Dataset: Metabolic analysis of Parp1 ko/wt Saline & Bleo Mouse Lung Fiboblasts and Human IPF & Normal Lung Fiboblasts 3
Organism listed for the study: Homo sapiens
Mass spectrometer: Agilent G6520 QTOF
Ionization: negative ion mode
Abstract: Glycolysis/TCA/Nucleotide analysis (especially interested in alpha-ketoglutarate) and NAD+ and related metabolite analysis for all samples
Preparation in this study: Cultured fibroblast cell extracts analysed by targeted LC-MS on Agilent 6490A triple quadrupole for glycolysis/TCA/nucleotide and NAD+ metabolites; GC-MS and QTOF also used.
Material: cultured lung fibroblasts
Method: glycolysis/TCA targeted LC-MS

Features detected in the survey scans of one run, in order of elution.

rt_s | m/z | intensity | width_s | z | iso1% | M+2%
2072 | 209.070 | 7.9e2 | 19 | - | - | -
2072 | 423.087 | 6.4e2 | 29 | - | - | -
2072 | 177.036 | 6.0e2 | 6 | - | - | -
2072 | 211.062 | 5.8e2 | 19 | - | - | -
2073 | 262.061 | 6.9e2 | 14 | - | - | -
2074 | 176.987 | 9.2e2 | 50 | - | - | -
2074 | 984.994 | 5.8e2 | 15 | - | - | -
2074 | 340.995 | 5.4e2 | 6 | - | - | -
2074 | 276.047 | 5.2e2 | 17 | - | - | -
2074 | 388.818 | 5.2e2 | 7 | - | - | -
2074 | 197.807 | 5.1e2 | 25 | - | - | -
2074 | 909.988 | 4.4e2 | 7 | - | - | -
2075 | 177.039 | 8.1e2 | 10 | - | - | -
2075 | 257.923 | 5.4e2 | 13 | - | - | -
2075 | 305.247 | 5.0e2 | 14 | - | - | -
2077 | 417.075 | 8.7e2 | 68 | - | - | -
2077 | 299.005 | 6.5e2 | 14 | - | - | -
2077 | 380.987 | 5.2e2 | 5 | - | - | -
2078 | 999.021 | 6.8e2 | 20 | - | - | -
2078 | 725.508 | 6.0e2 | 9 | - | - | -
2078 | 234.000 | 5.3e2 | 10 | - | - | -
2078 | 195.032 | 5.3e2 | 11 | - | - | -
2078 | 113.022 | 4.7e2 | 8 | - | - | -
2078 | 352.854 | 4.7e2 | 9 | - | - | -
2078 | 272.880 | 4.7e2 | 10 | - | - | -
2078 | 197.059 | 4.6e2 | 6 | - | - | -
2079 | 305.017 | 8.8e2 | 15 | - | - | -
2079 | 234.923 | 6.5e2 | 18 | - | - | -
2079 | 345.085 | 6.1e2 | 23 | - | - | -
2079 | 1036.066 | 5.5e2 | 18 | - | - | -
2080 | 332.913 | 5.9e2 | 18 | - | - | -
2080 | 725.521 | 5.0e2 | 11 | - | - | -
2081 | 271.085 | 7.9e2 | 21 | - | - | -
2081 | 288.912 | 5.4e2 | 12 | - | - | -
2082 | 388.820 | 4.8e2 | 9 | - | - | -
2082 | 386.816 | 4.6e2 | 11 | - | - | -
2083 | 305.023 | 7.9e2 | 8 | - | - | -
2083 | 225.074 | 5.7e2 | 7 | - | - | -
2083 | 150.934 | 5.5e2 | 12 | - | - | -
2083 | 142.018 | 4.7e2 | 14 | - | - | -
